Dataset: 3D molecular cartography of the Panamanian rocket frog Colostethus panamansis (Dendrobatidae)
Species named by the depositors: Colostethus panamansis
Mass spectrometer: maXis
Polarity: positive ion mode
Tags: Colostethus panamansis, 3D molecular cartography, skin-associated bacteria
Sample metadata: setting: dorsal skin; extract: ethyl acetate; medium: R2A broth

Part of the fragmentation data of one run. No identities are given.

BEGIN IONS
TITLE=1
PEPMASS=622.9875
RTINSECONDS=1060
540.0059 100
477.9896 41
558.0164 35
393.9698 25
475.9928 25
455.9872 22
415.9715 16
331.9528 14
413.9756 14
541.0077 13
351.9594 9
457.9819 9
289.9419 7
269.9349 6
291.9380 5
478.9838 5
373.9585 5
395.9655 5
333.9491 5
353.9538 5
290.9257 5
311.9474 4
329.9563 4
287.9471 4
END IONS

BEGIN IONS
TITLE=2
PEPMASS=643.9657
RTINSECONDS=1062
450.4324 100
572.0170 74
183.9324 72
472.7256 60
520.7414 55
624.8666 54
444.0578 50
510.9973 49
578.3351 48
273.0564 48
322.7967 48
END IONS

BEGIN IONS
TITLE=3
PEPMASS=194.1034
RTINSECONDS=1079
135.0427 100
107.0503 63
108.0537 11
136.0451 11
115.0540 6
149.0982 5
158.9308 5
158.9670 5
107.0157 5
96.0387 4
171.0202 4
109.0534 4
166.9993 4
184.9589 4
END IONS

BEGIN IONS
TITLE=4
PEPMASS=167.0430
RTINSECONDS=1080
151.0236 100
133.0140 35
152.0229 17
134.0118 13
153.0200 9
149.0439 7
120.0793 5
153.0001 4
157.0038 4
149.8613 4
135.0094 3
150.0378 3
112.0363 3
132.8520 3
END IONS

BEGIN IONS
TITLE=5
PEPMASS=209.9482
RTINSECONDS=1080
202.9664 100
166.9440 49
184.9561 32
148.9337 23
200.9722 12
164.9465 11
194.9454 9
148.9541 9
203.9718 8
205.9488 8
168.9707 8
105.0376 8
103.0563 8
132.9416 7
194.1301 7
167.0592 6
204.9464 6
186.9639 6
186.9302 6
201.9717 6
172.0989 6
END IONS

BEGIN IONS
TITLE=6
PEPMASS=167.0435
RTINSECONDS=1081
151.0246 100
133.0132 38
134.0151 25
152.0262 19
96.0789 17
148.0766 12
131.9975 11
152.9971 11
150.0398 11
153.0267 10
156.9999 10
149.0485 9
END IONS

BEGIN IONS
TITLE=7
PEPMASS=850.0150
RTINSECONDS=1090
229.0496 100
644.0082 49
230.0558 10
274.1357 7
203.0210 6
500.6734 6
523.0734 5
485.8964 5
747.8415 5
711.8621 5
560.2242 5
654.6054 5
688.2596 5
556.6722 5
131.0018 5
608.8312 5
233.0314 5
556.3361 5
606.8120 5
657.7514 5
717.7221 5
229.1116 5
645.0192 5
588.5126 4
292.7825 4
END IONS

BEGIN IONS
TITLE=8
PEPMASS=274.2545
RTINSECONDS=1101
254.2452 100
256.2571 52
106.0887 40
257.2747 36
109.0992 29
213.1825 29
191.0065 28
155.0656 26
230.2650 23
173.0914 22
242.9632 22
201.0461 22
255.2494 21
117.0700 20
191.0919 19
254.1275 19
140.1103 19
212.2432 19
241.0171 19
208.1011 19
177.0847 18
END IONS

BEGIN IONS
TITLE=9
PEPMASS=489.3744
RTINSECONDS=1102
444.3492 100
445.3556 42
446.3481 14
125.1303 7
426.3278 7
103.1257 6
312.1604 6
133.0847 6
257.8281 6
445.1061 6
197.0473 5
207.0950 5
164.9624 5
229.0488 5
444.2097 5
369.2891 5
230.8413 4
471.6570 4
442.9018 4
446.2025 4
END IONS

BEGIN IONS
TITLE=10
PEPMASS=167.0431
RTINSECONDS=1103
151.0232 100
133.0144 91
153.0210 25
131.9524 17
120.0786 17
149.0358 14
134.0148 12
151.0632 11
END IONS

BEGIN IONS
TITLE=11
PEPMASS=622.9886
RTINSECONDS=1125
540.0058 100
477.9885 41
558.0157 36
475.9909 25
393.9714 21
455.9876 18
413.9768 16
331.9531 13
541.0056 13
415.9706 12
353.9581 7
329.9550 7
289.9423 7
290.9282 7
351.9595 6
287.9500 6
559.0215 5
291.9408 5
411.9813 4
457.9810 4
349.9634 4
309.9504 4
494.0072 4
352.9429 4
125.9922 4
END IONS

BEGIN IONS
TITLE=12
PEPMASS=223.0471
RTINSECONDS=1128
207.0329 100
165.0175 61
209.0222 58
162.1252 32
179.1121 29
END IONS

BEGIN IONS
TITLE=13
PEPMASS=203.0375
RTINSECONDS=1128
186.0479 100
185.0414 63
95.0519 10
110.0124 9
142.0789 8
184.0270 7
186.0177 7
96.9385 6
125.0040 6
132.9580 6
185.0839 6
153.0679 5
183.0561 5
END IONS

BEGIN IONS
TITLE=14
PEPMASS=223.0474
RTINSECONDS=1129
207.0318 100
177.1133 19
180.0720 17
171.0141 17
192.0036 17
165.0220 15
178.0906 15
205.2171 15
210.9979 15
211.9857 14
161.1017 13
189.1263 13
178.8814 12
209.0105 12
221.1684 11
END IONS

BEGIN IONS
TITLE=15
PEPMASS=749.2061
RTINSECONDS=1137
443.2170 100
680.4321 95
398.1550 92
703.2604 86
181.0795 85
313.0935 84
608.9897 83
299.1269 81
197.0052 80
608.4923 80
266.1287 79
440.1328 79
659.2751 79
141.0918 78
317.2214 78
179.0693 77
194.0609 77
714.4374 76
399.0461 75
570.2782 75
592.5527 75
125.0979 74
165.1307 73
173.0285 73
419.1706 72
615.3059 71
495.3834 70
241.1554 69
END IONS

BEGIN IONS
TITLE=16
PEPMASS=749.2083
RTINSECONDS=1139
659.2599 100
569.2839 86
703.2737 67
125.0984 59
650.0597 54
497.1186 47
423.2773 44
262.0789 42
295.1502 41
415.1529 40
381.2885 40
299.1212 39
347.1500 39
115.0720 38
657.2680 38
229.0453 38
378.2940 37
355.0199 36
663.2648 35
239.0834 34
181.1064 34
446.9245 33
355.2043 33
389.8307 32
563.2696 31
323.1467 31
274.2684 30
318.9991 30
END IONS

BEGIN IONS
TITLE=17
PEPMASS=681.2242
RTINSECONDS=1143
591.2872 100
592.2722 37
125.0269 34
107.0872 31
321.2336 28
237.1054 27
543.2510 27
173.0831 25
353.1446 25
158.9838 25
131.0286 24
365.2654 24
106.8743 24
193.0540 23
319.2263 23
545.2714 23
475.3074 23
282.0862 23
567.2090 23
635.2620 23
109.0547 22
403.2176 22
133.1080 21
231.0983 21
415.2165 21
226.1492 21
383.1993 20
364.2689 20
END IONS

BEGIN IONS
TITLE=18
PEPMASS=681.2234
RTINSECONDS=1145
591.2694 100
592.2757 43
635.2740 40
209.1111 28
235.0909 25
251.0854 23
122.0918 22
679.4417 22
121.1017 20
435.1800 20
351.1794 20
363.1198 18
587.5682 18
111.0792 17
149.1322 17
326.2411 17
423.2910 17
484.3717 17
103.0166 17
545.2817 17
590.2639 17
195.0993 17
541.2422 16
309.1992 16
327.1506 16
361.2383 16
229.0423 15
115.0742 15
END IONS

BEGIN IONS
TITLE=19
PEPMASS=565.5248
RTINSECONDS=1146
310.3065 100
282.2790 58
311.3117 20
281.2901 20
283.2778 16
299.3107 15
549.0071 11
116.9877 10
251.0922 10
498.0151 9
371.1548 9
141.0589 9
333.1953 8
328.3372 8
142.1211 7
175.0597 7
309.3203 7
477.1972 7
313.3128 7
507.2903 7
327.3392 7
137.1336 7
205.0775 7
310.0450 7
363.1443 7
475.3058 6
521.2414 6
563.3549 6
END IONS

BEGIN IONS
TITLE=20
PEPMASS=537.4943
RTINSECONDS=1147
282.2769 100
299.3042 23
283.2811 23
181.0819 14
254.2455 14
281.2981 13
325.1582 12
193.0818 12
410.2244 10
237.0251 9
345.1972 9
152.0585 8
210.1842 8
133.0300 8
149.0969 8
163.1161 8
284.0216 8
300.0611 8
209.1086 8
285.0575 8
425.4160 7
239.0938 7
148.0434 7
301.0314 7
379.2171 7
380.1258 7
251.0846 7
131.0695 7
END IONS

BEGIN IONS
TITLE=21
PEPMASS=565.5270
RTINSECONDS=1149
310.3103 100
282.2776 84
327.3347 30
283.2790 22
299.3016 22
311.3080 18
309.3253 16
281.2965 13
477.2065 13
208.1037 10
183.0582 10
123.0799 10
211.0900 8
279.1723 8
300.3040 8
351.2106 8
164.0781 7
223.0270 7
273.0318 7
381.2459 7
450.0840 7
240.0351 7
351.1508 7
251.1200 7
425.2622 7
284.2977 7
382.1045 7
281.1317 6
END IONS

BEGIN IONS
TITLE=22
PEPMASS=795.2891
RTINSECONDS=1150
253.1040 100
705.3514 91
207.1647 82
123.0402 80
209.1166 77
295.1549 76
361.9454 76
706.3556 73
144.9911 68
154.0582 67
495.3711 67
289.1535 66
407.1974 66
793.4489 64
335.1233 62
399.2010 61
263.1969 60
97.0547 59
197.0771 59
244.0905 59
306.1664 58
760.0751 57
303.0621 57
287.1422 56
469.2942 56
734.4921 55
479.2621 55
350.2125 54
END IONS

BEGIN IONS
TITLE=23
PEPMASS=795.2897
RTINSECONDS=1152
705.3378 100
703.3231 95
749.3271 91
706.3457 85
793.5044 81
357.0547 78
509.1646 73
251.1278 71
173.1012 68
319.1055 63
139.0753 62
363.2736 61
435.2826 58
697.3837 58
211.0869 57
457.1928 57
635.2474 55
223.0607 52
402.2248 52
463.2870 52
319.2253 52
388.0555 51
373.0896 49
411.2117 49
236.1483 48
272.9742 48
355.1264 48
483.3050 48
END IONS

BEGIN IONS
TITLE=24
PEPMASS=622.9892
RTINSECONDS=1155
540.0059 100
477.9894 31
558.0165 30
475.9908 27
455.9877 26
393.9688 24
413.9793 18
331.9528 16
415.9730 12
541.0052 12
351.9592 10
457.9829 7
333.9449 6
349.9623 6
125.9899 5
329.9534 5
373.9592 5
289.9424 5
353.9534 4
311.9467 4
416.9546 4
478.9779 4
245.9389 4
290.9284 4
559.0167 4
274.9302 4
END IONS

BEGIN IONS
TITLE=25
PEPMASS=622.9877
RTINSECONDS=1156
540.0042 100
477.9894 44
558.0156 38
475.9930 28
393.9717 25
455.9867 24
413.9754 22
331.9527 15
289.9429 14
541.0072 12
351.9630 11
415.9688 11
329.9591 7
269.9372 6
457.9837 6
456.9903 6
373.9653 5
250.9121 5
371.9661 5
309.9464 5
248.9801 5
559.0200 5
414.9773 5
395.9672 5
332.9456 5
519.9946 5
479.0009 4
333.9491 4
END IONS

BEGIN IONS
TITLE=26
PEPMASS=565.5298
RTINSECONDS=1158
282.2776 100
310.3100 85
299.3015 32
311.3117 26
327.3313 17
283.2814 16
309.3255 14
281.2890 9
427.3283 8
132.9869 7
300.3132 6
215.1361 6
422.2413 6
363.2067 6
563.3160 6
507.0258 6
328.3353 6
121.1007 6
351.0900 6
314.2460 5
197.0900 5
251.1222 5
287.1248 5
189.0536 5
205.0836 5
503.4207 5
283.3193 5
289.0087 5
END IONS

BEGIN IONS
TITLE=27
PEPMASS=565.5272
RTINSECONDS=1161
310.3091 100
282.2771 100
283.2816 34
327.3354 26
299.3033 24
311.3158 19
281.3014 16
123.0428 9
135.0858 9
353.2028 8
309.3214 7
319.2513 7
171.1049 6
207.1698 6
297.3056 6
311.1461 6
361.2263 6
123.0974 6
320.2986 6
335.1790 5
462.1992 5
267.0881 5
217.1668 5
308.0294 5
457.3673 5
113.1174 5
249.1252 5
323.3404 5
END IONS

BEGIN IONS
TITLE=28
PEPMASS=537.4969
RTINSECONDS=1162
282.2772 100
283.0343 18
281.2958 15
283.2847 15
299.3023 10
207.0999 9
254.2436 9
333.2066 8
489.2740 8
202.8588 8
251.1283 7
346.9517 7
179.1173 7
287.1724 7
331.1857 6
194.1376 6
516.3959 6
441.1161 6
195.0980 6
199.0222 6
205.1195 6
152.0364 6
125.0668 5
239.0900 5
313.1501 5
425.2248 5
143.0866 5
309.1137 5
END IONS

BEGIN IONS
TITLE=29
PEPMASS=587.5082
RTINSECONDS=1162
137.0593 100
319.2209 97
182.0915 85
585.4512 75
169.1037 73
369.2445 72
558.0239 71
227.1394 70
296.1547 70
123.0795 66
441.0193 66
147.0070 65
359.2054 63
324.1691 62
138.9050 62
216.0975 60
390.2557 60
527.4465 60
233.1841 58
265.1338 57
514.3615 57
198.0760 55
277.1569 55
267.1919 53
585.5426 53
109.0615 53
229.0948 51
245.2276 51
END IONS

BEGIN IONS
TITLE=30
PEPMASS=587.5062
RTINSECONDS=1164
319.2226 100
545.2839 69
132.9947 63
223.1533 63
256.0558 63
359.0689 60
241.1851 59
585.5296 59
163.0721 56
330.7974 55
225.1070 53
321.2325 51
287.1443 50
435.3409 50
357.1583 49
227.1269 48
265.1003 48
337.2659 47
457.2764 47
383.1390 47
537.3235 47
585.0753 46
268.1223 45
289.9501 44
319.2956 43
363.3272 43
295.1737 42
381.2826 42
END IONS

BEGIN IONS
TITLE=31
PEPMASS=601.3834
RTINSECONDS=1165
182.0484 100
533.3647 18
183.0532 14
250.1141 9
226.1799 8
229.1596 8
535.3720 7
202.0809 7
251.1182 6
195.1007 6
543.3215 6
236.0243 6
391.2932 6
107.0842 6
235.0847 6
128.9986 6
135.0815 6
375.2241 6
139.0757 6
123.0471 5
227.1176 5
371.1647 5
95.0488 5
599.3674 5
250.1800 5
317.2729 5
283.0940 5
371.2548 5
END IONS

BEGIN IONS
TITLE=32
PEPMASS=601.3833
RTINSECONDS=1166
182.0485 100
533.3566 29
321.2424 12
250.1148 12
335.2987 11
534.3594 11
194.0511 8
209.0746 8
319.2289 8
101.0605 7
516.3621 7
183.0616 7
223.0940 6
304.1934 6
359.1091 6
405.1891 6
161.1213 5
195.0491 5
195.1018 5
281.2633 5
275.1335 5
335.2240 5
517.3347 5
151.1452 5
280.1598 5
320.1946 5
291.0624 5
455.9799 5
END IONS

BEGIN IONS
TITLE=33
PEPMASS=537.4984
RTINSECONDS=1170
282.2776 100
281.2952 31
299.3060 23
535.3246 10
254.2518 9
285.0480 9
111.0862 8
461.2870 7
223.0962 7
300.3121 7
401.1751 6
283.0258 6
283.2818 6
461.2621 6
254.2021 6
379.2318 5
166.1109 5
168.0181 5
359.2387 5
435.0498 5
507.2174 5
185.1323 5
225.0451 5
348.2288 5
130.0728 5
305.0076 5
176.0617 4
285.2784 4
END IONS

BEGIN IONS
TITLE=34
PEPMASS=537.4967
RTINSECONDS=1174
282.2773 100
299.3086 16
283.2825 13
310.3079 9
281.2897 9
283.0305 9
300.3127 8
461.2718 7
254.2450 6
179.1065 4
391.4016 4
535.5118 4
269.1233 4
311.1502 4
215.0545 3
207.1701 3
293.1373 3
213.9307 3
199.1742 3
255.2503 3
253.1018 3
119.0856 3
283.9916 3
535.3943 3
308.1762 3
361.1852 2
479.3904 2
411.0344 2
END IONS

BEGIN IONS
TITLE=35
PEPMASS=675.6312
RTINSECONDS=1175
338.3410 100
321.3157 29
303.3034 21
339.3427 17
322.3196 6
212.1992 6
184.1723 6
163.1471 6
135.1163 5
240.2324 4
109.1024 4
304.3093 4
282.2746 4
128.1085 4
156.1423 4
121.1007 4
125.0965 4
100.0730 3
142.1240 3
223.2010 3
340.3437 3
111.1157 3
254.2412 3
198.1868 3
111.0791 3
149.1394 2
191.1759 2
167.1436 2
END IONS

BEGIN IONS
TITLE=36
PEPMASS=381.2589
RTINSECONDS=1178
336.2261 100
291.1697 30
279.1714 25
236.1299 24
337.2293 21
112.0758 18
235.1149 13
225.1621 12
266.1568 12
379.2708 11
157.0991 11
206.1231 11
225.1194 10
180.1011 10
323.1566 9
182.1173 9
234.1081 8
306.2182 8
263.1453 8
194.0821 8
293.1359 8
111.0978 7
112.1398 7
110.0581 7
318.2130 7
133.0781 7
323.1025 6
316.1971 6
END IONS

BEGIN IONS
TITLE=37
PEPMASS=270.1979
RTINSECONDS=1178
225.1587 100
168.0997 29
207.1531 26
226.1415 26
140.1073 23
169.0854 13
226.1717 12
167.1190 9
97.1038 9
188.1000 8
156.1206 7
270.1960 7
126.0961 7
111.0451 6
201.1583 6
121.0595 6
197.1112 6
214.1775 6
122.1003 6
224.1329 6
152.1231 5
132.0536 5
169.0495 5
146.0793 4
169.1062 4
148.0829 4
203.1210 4
END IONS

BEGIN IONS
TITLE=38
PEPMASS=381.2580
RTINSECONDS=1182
336.2306 100
291.1694 99
234.1129 41
180.1017 29
279.1683 28
126.0900 25
235.1479 20
236.1293 19
337.2280 19
225.1631 18
292.1504 15
322.2092 14
113.0820 14
206.1176 12
251.1281 12
293.1880 12
212.1628 12
179.0885 12
178.1133 11
245.0115 11
379.1866 11
185.0997 11
103.1219 11
257.0957 11
206.0795 10
323.1436 10
200.1126 10
363.0089 10
END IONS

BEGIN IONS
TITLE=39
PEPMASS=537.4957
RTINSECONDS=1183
282.2776 100
281.2924 21
283.2819 20
299.3034 19
284.2924 10
285.0497 7
310.3078 6
381.2892 4
301.0492 4
535.3094 4
408.1992 4
268.9829 3
284.0209 3
95.0734 3
97.0555 3
173.0840 3
485.3251 3
267.0310 3
272.0511 3
300.3059 3
309.3231 3
465.2582 3
233.0359 3
287.0452 3
477.3015 3
233.2747 3
309.1634 3
355.1656 3
END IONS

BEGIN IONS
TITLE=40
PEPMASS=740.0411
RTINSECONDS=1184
242.1376 100
185.0745 98
737.4875 88
141.0504 64
681.2823 63
193.0814 59
192.1588 57
151.1102 53
555.0038 52
165.0015 46
568.3892 45
124.0870 45
343.1841 45
313.1894 44
335.2205 44
211.1680 43
669.5278 41
155.0843 41
445.2321 39
647.5145 39
202.0770 38
465.0965 38
383.3297 38
475.0024 38
556.0071 38
193.1966 37
364.1996 37
205.0831 36
END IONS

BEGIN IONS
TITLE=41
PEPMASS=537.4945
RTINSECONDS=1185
282.2790 100
299.3067 22
281.2979 17
283.2833 15
254.2501 8
285.0372 6
284.2865 4
461.2743 4
431.1974 4
283.0250 4
296.2983 3
487.3307 3
301.0491 3
311.1134 3
266.9944 3
339.1274 3
375.2460 3
306.1465 3
198.0811 3
419.0000 3
300.3026 3
193.0848 3
470.2114 2
535.3353 2
279.1312 2
191.0312 2
377.2754 2
428.2404 2
END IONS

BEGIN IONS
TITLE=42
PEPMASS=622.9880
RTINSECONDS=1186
540.0059 100
477.9890 62
558.0189 31
393.9707 26
475.9931 24
415.9689 20
455.9888 18
413.9762 17
541.0086 13
331.9532 13
289.9417 11
351.9608 10
478.9958 9
457.9908 8
333.9492 8
373.9644 8
204.9783 6
247.9343 6
349.9646 6
269.9384 6
329.9560 5
559.0253 5
245.9383 5
602.0219 5
353.9506 5
267.9381 5
416.9726 5
125.9920 4
END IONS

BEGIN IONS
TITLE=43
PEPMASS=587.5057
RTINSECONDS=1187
123.0421 100
558.0251 99
137.0538 96
585.5212 85
585.2803 83
335.1370 74
279.1429 71
193.0928 71
449.3210 69
423.1367 65
136.0450 63
513.3900 63
282.2838 60
325.3104 59
559.0211 59
144.0342 58
133.0865 57
375.2232 55
529.2686 54
152.1151 52
553.4567 52
253.1592 50
352.9526 50
187.0557 49
330.2127 48
204.0740 46
305.2479 46
307.1432 46
END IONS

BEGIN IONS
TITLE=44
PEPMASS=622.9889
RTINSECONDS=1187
540.0059 100
477.9889 35
558.0156 30
475.9948 27
393.9706 26
413.9752 20
455.9887 19
351.9594 12
541.0086 11
415.9764 8
457.9793 7
331.9512 7
602.0254 7
391.9738 6
269.9382 6
247.9278 5
353.9491 5
291.9384 5
289.9412 5
559.0246 4
248.9756 4
290.9277 4
333.9530 4
394.9740 4
478.9951 4
309.9484 4
411.9865 4
352.9399 4
END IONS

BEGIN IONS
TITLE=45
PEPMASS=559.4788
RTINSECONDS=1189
557.4880 100
101.0726 79
179.0617 77
514.3784 65
123.0384 65
209.0844 56
556.4413 53
125.0603 52
358.0766 50
237.1115 49
251.0323 47
248.0312 46
279.0804 46
182.1130 45
300.0816 45
315.2014 45
353.1462 44
425.2891 44
182.0433 43
298.9901 42
147.0028 41
267.0215 41
195.0948 40
343.1753 39
288.2426 38
112.0753 38
319.2277 38
343.3016 38
END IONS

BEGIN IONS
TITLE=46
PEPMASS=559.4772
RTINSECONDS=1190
225.0382 100
103.1198 92
123.0497 82
248.9824 80
213.1040 78
221.1149 74
312.1631 74
222.2293 72
249.1279 71
504.2971 69
267.1388 68
310.2872 68
121.1091 66
125.0631 66
137.0592 66
173.0543 66
179.0679 63
427.1590 62
178.0181 62
377.2985 62
192.0768 60
556.5006 59
355.0660 59
519.2660 59
161.1337 57
163.0664 56
451.3260 56
511.4654 56
END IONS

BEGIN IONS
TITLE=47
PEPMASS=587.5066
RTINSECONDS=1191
558.0132 100
147.0013 87
252.1551 64
308.1120 59
251.1253 57
351.3456 54
585.4066 54
218.1057 53
123.1155 53
531.4864 51
125.0586 50
271.1190 50
311.1495 49
324.3591 49
343.2027 48
243.2903 48
353.2703 48
438.2938 46
496.3253 46
197.0861 46
163.0775 44
183.9583 43
118.0861 43
131.0328 43
313.2018 42
381.2557 42
421.3323 42
512.9880 42
END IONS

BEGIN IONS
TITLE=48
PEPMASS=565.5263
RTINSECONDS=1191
282.2784 100
310.3101 89
283.2809 30
281.2936 25
299.3017 21
309.3238 19
327.3363 18
311.3123 17
300.3137 13
335.1737 7
563.3727 6
212.1644 5
125.0931 5
313.0414 4
205.0910 4
323.2658 4
179.0947 4
179.1558 4
351.2216 4
308.2926 4
175.1071 4
268.3114 4
261.1318 3
124.0729 3
328.3462 3
181.0845 3
334.3084 3
241.1023 3
END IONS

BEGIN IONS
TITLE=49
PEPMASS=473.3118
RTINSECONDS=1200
471.3337 100
193.0800 49
109.1036 46
124.0477 45
198.9872 40
187.0963 38
237.0995 36
97.0683 34
176.0655 34
206.8893 34
384.3381 34
173.0777 33
267.1173 32
337.1594 31
200.9375 30
243.1649 30
425.2937 30
310.8866 29
266.8540 28
415.0599 28
279.1079 27
355.1902 27
211.0887 27
343.2271 27
355.0039 27
387.2480 26
344.2276 26
355.1227 26
END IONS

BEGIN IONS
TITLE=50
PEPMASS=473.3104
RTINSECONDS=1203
471.3263 100
191.0647 9
348.1639 8
209.0817 8
435.2879 7
411.0404 7
149.0249 7
165.9874 7
123.0406 7
237.1991 6
251.0307 6
220.9182 6
385.2243 6
406.2410 6
385.3008 6
END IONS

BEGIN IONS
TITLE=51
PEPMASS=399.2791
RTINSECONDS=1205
291.1705 100
343.2159 73
250.2249 72
178.1243 58
137.0547 58
261.0367 54
138.9118 50
351.1477 50
175.1429 48
127.9001 48
296.1976 46
356.2231 46
249.0002 43
397.2845 43
311.3004 42
225.2222 40
237.1007 40
135.0773 39
226.9521 39
397.2351 39
181.0853 38
329.2508 38
114.0940 37
182.0797 37
222.1155 37
236.1266 37
END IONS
